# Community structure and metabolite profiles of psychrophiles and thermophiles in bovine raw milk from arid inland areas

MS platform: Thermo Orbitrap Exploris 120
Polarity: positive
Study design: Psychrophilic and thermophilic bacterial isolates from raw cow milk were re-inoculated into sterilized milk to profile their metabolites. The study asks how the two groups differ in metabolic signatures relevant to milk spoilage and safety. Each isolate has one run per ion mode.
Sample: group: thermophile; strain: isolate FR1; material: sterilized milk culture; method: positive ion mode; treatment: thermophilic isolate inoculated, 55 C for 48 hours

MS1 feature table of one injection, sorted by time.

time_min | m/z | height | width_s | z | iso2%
4.32 | 621.395 | 2.6e5 | 2 | 2 | -
4.32 | 174.186 | 2.0e5 | 2 | 1 | -
4.32 | 451.272 | 1.4e5 | 3 | 2 | -
4.33 | 339.239 | 1.0e5 | 5 | 1 | -
4.33 | 562.382 | 1.8e5 | 4 | 1 | -
4.34 | 643.408 | 1.9e5 | 2 | 2 | -
4.35 | 262.239 | 4.6e5 | 2 | 1 | -
4.35 | 530.823 | 4.5e5 | 3 | 2 | -
4.35 | 455.190 | 4.3e5 | 2 | 1 | -
4.35 | 173.082 | 2.0e5 | 3 | - | -
4.35 | 228.233 | 1.6e5 | 2 | 1 | -
4.35 | 606.408 | 1.4e5 | 3 | 1 | -
4.35 | 665.421 | 1.3e5 | 2 | 2 | -
4.36 | 449.626 | 1.3e5 | 2 | 3 | -
4.36 | 464.301 | 1.3e5 | 2 | 3 | -
4.37 | 773.364 | 2.1e5 | 3 | 1 | 12
4.37 | 312.107 | 6.2e5 | 3 | 1 | -
4.37 | 290.125 | 5.6e5 | 3 | 1 | -
4.37 | 118.087 | 4.3e5 | 1 | - | -
4.37 | 182.045 | 3.4e5 | 2 | 1 | -
4.37 | 687.434 | 1.0e5 | 2 | 2 | -
4.37 | 400.292 | 2.6e5 | 4 | - | -
4.37 | 383.265 | 1.0e5 | 5 | - | -
4.38 | 284.059 | 2.6e5 | 3 | 1 | 12
4.38 | 478.977 | 1.6e5 | 2 | 3 | -
4.38 | 283.051 | 1.0e5 | 3 | - | -
4.38 | 493.652 | 1.4e5 | 3 | 3 | -
4.40 | 218.130 | 5.9e5 | 2 | 1 | -
4.40 | 508.327 | 1.6e5 | 2 | 3 | -
4.40 | 444.318 | 3.4e5 | 4 | 1 | -
4.40 | 240.112 | 3.1e5 | 2 | 1 | -
4.40 | 302.213 | 1.5e5 | 3 | 1 | -
4.40 | 251.186 | 1.5e5 | 4 | - | -
4.41 | 523.003 | 1.5e5 | 3 | 3 | -
4.42 | 242.249 | 1.5e5 | 2 | - | -
4.42 | 537.679 | 1.2e5 | 3 | 3 | -
4.43 | 552.354 | 1.2e5 | 3 | 3 | -
4.44 | 488.345 | 3.4e5 | 4 | 1 | 5
4.44 | 567.029 | 1.5e5 | 2 | 3 | -
4.44 | 581.705 | 1.1e5 | 2 | 3 | -
